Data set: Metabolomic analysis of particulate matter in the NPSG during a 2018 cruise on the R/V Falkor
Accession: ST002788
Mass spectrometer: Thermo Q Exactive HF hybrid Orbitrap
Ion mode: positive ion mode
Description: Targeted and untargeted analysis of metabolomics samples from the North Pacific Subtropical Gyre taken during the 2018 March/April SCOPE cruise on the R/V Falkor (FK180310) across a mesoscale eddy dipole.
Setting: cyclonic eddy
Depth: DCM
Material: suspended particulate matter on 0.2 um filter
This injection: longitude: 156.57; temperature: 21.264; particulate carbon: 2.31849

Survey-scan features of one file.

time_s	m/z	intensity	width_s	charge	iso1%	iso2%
402	197.115	2.6e5	16	-	-	-
402	190.108	2.6e5	133	-	-	-
402	110.035	2.3e5	15	-	-	-
402	633.182	2.0e5	9	-	-	-
402	196.021	1.7e5	15	-	-	-
402	216.107	1.5e5	17	-	-	-
402	229.107	1.1e5	134	-	-	-
402	98.061	8.4e4	156	-	-	-
402	200.112	8.2e4	13	-	-	-
402	187.144	7.6e4	136	-	-	-
402	139.087	6.4e4	55	-	-	-
402	381.231	6.4e4	24	-	-	-
402	247.167	6.1e4	37	-	-	-
402	83.086	5.5e4	33	-	-	-
403	153.041	1.6e5	17	-	-	-
403	306.104	1.3e5	12	-	-	-
403	232.191	7.7e4	12	-	-	-
403	272.186	7.6e4	19	-	-	-
403	331.083	7.2e4	16	-	-	-
403	119.069	6.2e4	24	-	-	-
403	140.079	6.0e4	7	-	-	-
404	159.117	5.5e4	6	-	-	-
405	209.154	9.5e4	110	-	-	-
405	289.165	7.0e4	46	-	-	-
405	329.196	6.0e4	10	-	-	-
405	273.170	5.8e4	61	-	-	-
405	295.190	5.7e4	50	-	-	-
405	205.122	5.5e4	16	-	-	-
405	137.107	5.0e4	7	-	-	-
405	146.081	2.1e5	71	-	-	-
405	63.064	1.3e5	389	-	-	-
405	60.065	5.6e4	23	-	-	-
405	141.066	5.2e4	13	-	-	-
406	259.154	5.6e4	72	-	-	-
407	271.190	6.4e4	12	-	-	-
407	243.159	5.8e4	10	-	-	-
407	102.034	5.4e4	6	-	-	-
408	171.065	1.7e5	174	-	-	-
408	250.129	1.4e5	198	-	-	-
408	200.128	7.6e4	48	-	-	-
408	143.107	7.0e4	148	-	-	-
408	223.097	6.5e4	126	-	-	-
408	87.056	5.7e4	11	-	-	-
410	149.060	5.7e4	14	-	-	-
412	84.045	4.5e4	14	-	-	-
413	147.984	5.7e4	22	-	-	-
414	174.096	1.2e5	18	-	-	-
414	186.944	6.0e4	16	-	-	-
415	181.105	2.4e5	16	-	-	-
415	145.086	6.6e4	73	-	-	-
415	71.050	5.3e4	13	-	-	-
415	317.160	5.0e4	26	-	-	-
416	122.007	1.3e5	72	-	-	-
416	103.956	8.5e4	89	-	-	-
416	190.051	7.9e4	14	-	-	-
416	432.259	6.6e4	37	-	-	-
416	140.107	6.1e4	15	-	-	-
416	83.086	5.2e4	45	-	-	-
416	197.081	4.9e4	6	-	-	-
417	168.102	1.4e5	71	-	-	-
417	206.139	1.4e5	25	-	-	-
417	122.032	1.3e5	16	-	-	-
417	135.117	1.1e5	126	-	-	-
417	327.180	8.1e4	84	-	-	-
417	354.051	7.8e4	36	-	-	-
417	183.113	7.2e4	66	-	-	-
417	343.174	6.5e4	34	-	-	-
417	278.196	5.8e4	20	-	-	-
417	126.092	4.7e4	6	-	-	-
418	189.123	7.0e4	11	-	-	-
418	228.160	6.9e4	80	-	-	-
418	420.223	6.6e4	7	-	-	-
418	341.158	5.7e4	29	-	-	-
418	169.069	5.3e4	23	-	-	-
418	281.138	5.3e4	33	-	-	-
418	180.045	5.2e4	10	-	-	-
419	358.222	6.1e4	6	-	-	-
419	272.186	6.0e4	9	-	-	-
419	448.254	5.0e4	5	-	-	-
420	120.973	6.0e4	18	-	-	-
420	289.165	5.1e4	8	-	-	-
421	166.072	6.0e4	15	-	-	-
421	225.123	5.8e4	55	-	-	-
421	301.127	5.8e4	32	-	-	-
421	297.050	5.6e4	30	-	-	-
421	257.102	5.6e4	76	-	-	-
421	466.266	5.3e4	7	-	-	-
421	311.148	4.9e4	17	-	-	-
422	294.952	6.9e4	17	-	-	-
422	198.113	5.7e4	24	-	-	-
422	87.056	5.6e4	26	-	-	-
422	454.265	5.3e4	8	-	-	-
422	382.208	4.6e4	7	-	-	-
423	125.130	9.6e4	19	-	-	-
423	181.031	6.9e4	32	-	-	-
423	297.132	5.9e4	45	-	-	-
424	147.081	5.0e4	67	-	-	-
425	124.044	1.5e5	123	-	-	-
426	228.135	1.2e5	15	-	-	-
426	167.143	7.4e4	156	-	-	-
426	127.140	7.0e4	15	-	-	-
426	324.165	5.0e4	13	-	-	-
427	165.067	1.7e5	122	-	-	-
427	158.154	1.4e5	115	-	-	-
427	154.134	8.3e4	14	-	-	-
427	191.074	8.1e4	13	-	-	-
427	315.143	4.8e4	6	-	-	-
427	118.123	4.6e4	19	-	-	-
428	198.124	3.0e5	15	-	-	-
428	84.081	5.0e4	10	-	-	-
428	138.100	6.1e4	8	-	-	-
428	260.186	5.8e4	17	-	-	-
428	161.133	5.4e4	11	-	-	-
428	394.208	5.2e4	38	-	-	-
428	322.223	4.9e4	8	-	-	-
428	327.142	4.4e4	13	-	-	-
428	107.050	4.2e4	16	-	-	-
428	388.233	4.0e4	5	-	-	-
429	210.062	5.6e4	12	-	-	-
429	119.069	5.0e4	15	-	-	-
430	221.117	6.0e4	41	-	-	-
431	126.896	1.2e5	64	-	-	-
431	300.181	5.0e4	7	-	-	-
432	124.898	1.1e5	72	-	-	-
432	172.116	8.8e4	127	-	-	-
432	153.102	5.3e4	11	-	-	-
434	140.038	1.8e5	28	-	-	-
434	235.133	5.2e4	9	-	-	-
434	319.195	5.0e4	11	-	-	-
434	137.133	5.0e4	18	-	-	-
434	101.071	4.0e4	7	-	-	-
435	71.050	5.0e4	14	-	-	-
435	157.122	4.3e4	7	-	-	-
436	187.108	1.4e5	21	-	-	-
436	142.086	6.6e4	68	-	-	-
436	237.112	5.3e4	64	-	-	-
436	358.222	4.3e4	11	-	-	-
436	134.081	4.2e4	10	-	-	-
436	182.082	4.2e4	9	-	-	-
436	103.087	4.0e4	8	-	-	-
437	286.165	6.6e4	46	-	-	-
437	122.072	6.3e4	68	-	-	-
437	159.117	5.6e4	85	-	-	-
437	220.155	5.2e4	15	-	-	-
437	84.045	4.9e4	14	-	-	-
437	466.265	4.9e4	12	-	-	-
437	448.255	4.8e4	43	-	-	-
437	200.092	4.7e4	13	-	-	-
438	109.076	1.5e5	23	-	-	-
439	178.107	2.6e5	18	-	-	-
439	156.079	1.5e5	16	-	-	-
439	93.041	6.1e4	59	-	-	-
439	247.167	5.0e4	21	-	-	-
440	157.086	2.4e5	455	-	-	-
440	213.112	1.5e5	91	-	-	-
440	173.081	8.3e4	146	-	-	-
440	101.080	5.4e4	17	-	-	-
440	197.081	5.0e4	19	-	-	-
440	240.142	4.9e4	8	-	-	-
440	97.102	4.4e4	8	-	-	-
440	262.129	4.2e4	12	-	-	-
441	110.084	6.3e4	11	-	-	-
441	137.071	4.8e4	11	-	-	-
441	272.186	4.7e4	7	-	-	-
442	274.129	5.7e4	34	-	-	-
442	184.097	5.2e4	66	-	-	-
442	299.185	4.9e4	44	-	-	-
443	362.181	5.9e4	72	-	-	-
443	271.190	4.8e4	41	-	-	-
443	110.105	4.3e4	42	-	-	-
444	166.046	1.6e5	96	-	-	-
444	169.050	1.4e5	129	-	-	-
444	336.326	6.1e4	39	-	-	-
444	149.117	4.5e4	7	-	-	-
445	197.117	2.1e5	97	-	-	-
445	184.956	1.6e5	34	-	-	-
445	196.097	1.1e5	71	-	-	-
445	223.064	7.1e4	13	-	-	-
445	145.050	6.0e4	22	-	-	-
445	310.310	5.9e4	58	-	-	-
445	281.909	5.4e4	14	-	-	-
445	295.190	5.4e4	74	-	-	-
445	404.264	4.7e4	10	-	-	-
445	406.208	4.6e4	13	-	-	-
445	325.164	4.5e4	8	-	-	-
445	402.249	4.5e4	7	-	-	-
445	396.223	4.2e4	7	-	-	-
446	111.044	2.2e5	158	-	-	-
446	284.099	2.2e5	17	-	-	-
446	186.954	1.8e5	32	-	-	-
446	207.069	1.0e5	12	-	-	-
446	285.905	6.9e4	27	-	-	-
446	244.118	6.3e4	77	-	-	-
446	229.978	6.1e4	29	-	-	-
446	605.744	6.0e4	18	-	-	-
446	200.092	5.0e4	26	-	-	-
446	85.029	4.8e4	4	-	-	-
446	200.934	4.8e4	22	-	-	-
446	317.160	4.7e4	25	-	-	-
446	295.154	4.2e4	7	-	-	-
447	373.095	1.5e5	19	-	-	-
447	312.888	8.5e4	25	-	-	-
447	508.792	5.9e4	12	-	-	-
447	226.983	5.8e4	19	-	-	-
447	300.181	4.7e4	18	-	-	-
448	76.103	1.3e5	18	-	-	-
448	116.985	1.2e5	23	-	-	-
448	64.017	6.7e4	88	-	-	-
448	228.982	5.6e4	23	-	-	-
448	113.071	4.7e4	17	-	-	-
448	117.068	4.4e4	6	-	-	-
448	422.275	4.1e4	11	-	-	-
449	114.987	1.3e5	23	-	-	-
450	204.965	7.0e4	32	-	-	-
450	310.890	6.7e4	27	-	-	-
450	397.757	6.7e4	40	-	-	-
450	399.755	4.7e4	26	-	-	-
450	142.123	4.6e4	12	-	-	-
450	202.932	4.6e4	19	-	-	-
450	157.170	4.1e4	16	-	-	-
451	169.097	1.4e5	15	-	-	-
451	283.907	1.0e5	31	-	-	-
451	192.123	7.4e4	37	-	-	-
451	198.113	5.1e4	27	-	-	-
451	506.794	4.9e4	12	-	-	-
451	274.201	4.8e4	17	-	-	-
452	202.967	6.8e4	28	-	-	-
452	241.960	6.1e4	28	-	-	-
452	184.133	5.2e4	16	-	-	-
452	153.102	4.9e4	18	-	-	-
452	154.050	4.9e4	20	-	-	-
452	222.149	4.6e4	14	-	-	-
453	432.260	4.6e4	11	-	-	-
454	154.072	9.2e4	14	-	-	-
454	243.958	5.3e4	27	-	-	-
454	395.759	4.7e4	6	-	-	-
454	225.079	4.8e4	13	-	-	-
454	388.233	4.6e4	6	-	-	-
454	319.195	4.5e4	4	-	-	-
454	115.123	3.8e4	9	-	-	-
455	71.050	4.5e4	19	-	-	-
456	169.069	4.9e4	24	-	-	-
457	186.113	2.8e5	36	-	-	-
457	155.070	2.1e5	66	-	-	-
457	420.223	4.3e4	16	-	-	-
457	174.076	4.0e4	6	-	-	-
458	181.127	1.7e5	22	-	-	-
458	220.118	9.8e4	122	-	-	-
458	182.045	6.3e4	66	-	-	-
458	183.085	5.5e4	43	-	-	-
458	119.069	5.3e4	53	-	-	-
458	243.159	5.1e4	23	-	-	-
458	87.056	5.0e4	37	-	-	-
459	198.089	9.2e4	18	-	-	-
459	158.027	4.4e4	12	-	-	-
460	136.076	2.0e5	40	-	-	-
460	404.265	4.5e4	6	-	-	-
461	166.065	2.3e5	135	-	-	-
461	191.107	6.3e4	87	-	-	-
461	139.087	5.9e4	37	-	-	-
461	200.128	4.9e4	39	-	-	-
461	281.138	4.9e4	9	-	-	-
461	434.275	4.5e4	8	-	-	-
461	285.030	4.4e4	16	-	-	-
461	315.144	4.3e4	16	-	-	-
461	173.092	4.3e4	7	-	-	-
462	214.065	1.8e5	15	-	-	-
462	416.178	8.7e4	15	-	-	-
462	228.131	6.1e4	49	-	-	-
462	119.049	5.4e4	16	-	-	-
462	330.191	5.3e4	10	-	-	-
462	338.181	4.9e4	32	-	-	-
462	272.186	4.8e4	44	-	-	-
462	84.056	4.5e4	38	-	-	-
463	152.082	4.9e4	21	-	-	-
463	197.081	4.9e4	22	-	-	-
463	240.142	4.7e4	28	-	-	-
464	143.049	8.6e4	83	-	-	-
464	406.207	4.8e4	12	-	-	-
464	247.167	4.3e4	19	-	-	-
465	146.081	2.7e5	66	-	-	-
465	216.086	3.9e4	12	-	-	-
466	152.074	2.7e5	18	-	-	-
466	100.025	1.2e5	103	-	-	-
466	193.086	3.9e4	29	-	-	-
467	177.058	7.6e4	18	-	-	-
467	105.074	4.8e4	22	-	-	-
467	286.165	4.6e4	10	-	-	-
467	205.122	3.9e4	15	-	-	-
467	268.155	3.8e4	6	-	-	-
467	325.165	5.7e4	21	-	-	-
467	153.066	4.6e4	14	-	-	-
468	153.077	4.5e4	11	-	-	-
468	154.050	4.2e4	16	-	-	-
469	82.014	1.9e5	112	-	-	-
469	123.117	1.7e5	69	-	-	-
469	165.055	1.2e5	40	-	-	-
469	128.071	8.9e4	149	-	-	-
469	102.034	6.7e4	117	-	-	-
469	142.052	6.3e4	78	-	-	-
469	221.117	4.6e4	6	-	-	-
470	190.144	2.7e5	14	-	-	-
470	83.086	4.8e4	28	-	-	-
470	126.092	4.3e4	28	-	-	-
470	71.050	4.2e4	6	-	-	-
471	172.181	5.0e4	54	-	-	-
471	84.045	4.0e4	6	-	-	-
472	161.063	3.0e5	20	-	-	-
472	172.133	9.2e4	30	-	-	-
472	167.090	8.2e4	20	-	-	-
472	149.060	6.0e4	73	-	-	-
472	289.165	6.0e4	45	-	-	-
472	244.191	5.7e4	24	-	-	-
473	182.094	1.1e5	21	-	-	-
473	336.326	5.7e4	16	-	-	-
473	277.090	5.1e4	8	-	-	-
474	262.129	4.2e4	7	-	-	-
475	140.107	4.8e4	34	-	-	-
475	404.228	4.6e4	16	-	-	-
475	167.118	4.5e4	21	-	-	-
475	432.259	4.4e4	6	-	-	-
475	137.108	4.2e4	8	-	-	-
475	358.222	4.1e4	10	-	-	-
476	223.977	2.1e5	156	-	-	-
476	241.004	5.6e4	50	-	-	-
476	100.113	5.6e4	54	-	-	-
476	82.538	5.5e4	9	-	-	-
476	232.191	5.5e4	55	-	-	-
476	229.155	4.9e4	9	-	-	-
476	288.144	4.2e4	20	-	-	-
476	274.129	4.1e4	14	-	-	-
476	330.191	3.9e4	15	-	-	-
477	292.014	1.8e5	156	-	-	-
477	198.040	9.7e4	49	-	-	-
477	208.118	9.6e4	35	-	-	-
477	112.040	7.4e4	66	-	-	-
477	130.050	7.1e4	140	-	-	-
477	201.123	4.6e4	6	-	-	-
477	273.170	4.2e4	16	-	-	-
477	126.103	3.8e4	7	-	-	-
478	251.985	6.2e4	69	-	-	-
478	173.117	5.5e4	35	-	-	-
478	154.050	4.3e4	5	-	-	-
478	85.029	4.9e4	22	-	-	-
478	284.295	4.1e4	16	-	-	-
479	168.052	9.8e4	17	-	-	-
479	231.171	4.0e4	17	-	-	-
479	220.154	3.8e4	6	-	-	-
480	176.128	2.5e5	13	-	-	-
480	145.061	2.1e5	26	-	-	-
480	133.099	1.5e5	18	-	-	-
480	178.123	1.0e5	73	-	-	-
480	134.109	7.1e4	18	-	-	-
480	281.175	3.9e4	11	-	-	-
481	94.547	5.9e4	20	-	-	-
481	161.133	5.3e4	14	-	-	-
481	159.077	5.0e4	11	-	-	-
481	336.165	3.7e4	6	-	-	-
483	422.239	4.2e4	7	-	-	-
484	148.043	2.6e5	16	-	-	-
484	800.967	8.5e4	26	-	-	-
484	802.964	7.6e4	23	-	-	-
484	161.092	6.4e4	14	-	-	-
484	804.962	5.8e4	16	-	-	-
484	279.159	4.3e4	23	-	-	-
485	237.959	8.1e4	44	-	-	-
485	102.128	6.7e4	89	-	-	-
485	798.969	5.8e4	15	-	-	-
486	113.071	4.6e4	28	-	-	-
486	222.149	3.9e4	9	-	-	-
487	151.042	1.1e5	21	-	-	-
487	233.125	5.4e4	8	-	-	-
487	329.196	3.9e4	6	-	-	-
488	221.118	5.0e4	19	-	-	-
488	71.050	4.1e4	8	-	-	-
488	140.079	4.1e4	12	-	-	-
488	134.643	8.1e4	25	-	-	-
488	135.454	7.2e4	19	-	-	-
488	115.123	4.1e4	6	-	-	-
488	169.069	4.1e4	9	-	-	-
489	138.103	4.2e4	11	-	-	-
490	114.055	6.2e4	48	-	-	-
490	116.985	5.0e4	38	-	-	-
491	137.052	2.7e5	9	-	-	-
491	134.081	1.4e5	42	-	-	-
491	239.957	8.6e4	52	-	-	-
491	173.117	4.6e4	5	-	-	-
491	288.862	4.1e4	17	-	-	-
491	226.144	4.1e4	10	-	-	-
491	313.144	3.8e4	5	-	-	-
491	61.011	3.6e4	6	-	-	-
491	380.003	3.5e4	5	-	-	-
492	138.099	4.7e4	11	-	-	-
492	331.175	4.3e4	5	-	-	-
493	157.170	1.4e5	42	-	-	-
493	73.029	5.9e4	17	-	-	-
493	127.112	4.5e4	7	-	-	-
493	170.958	4.5e4	14	-	-	-
493	240.123	4.1e4	6	-	-	-
494	63.027	2.9e5	23	-	-	-
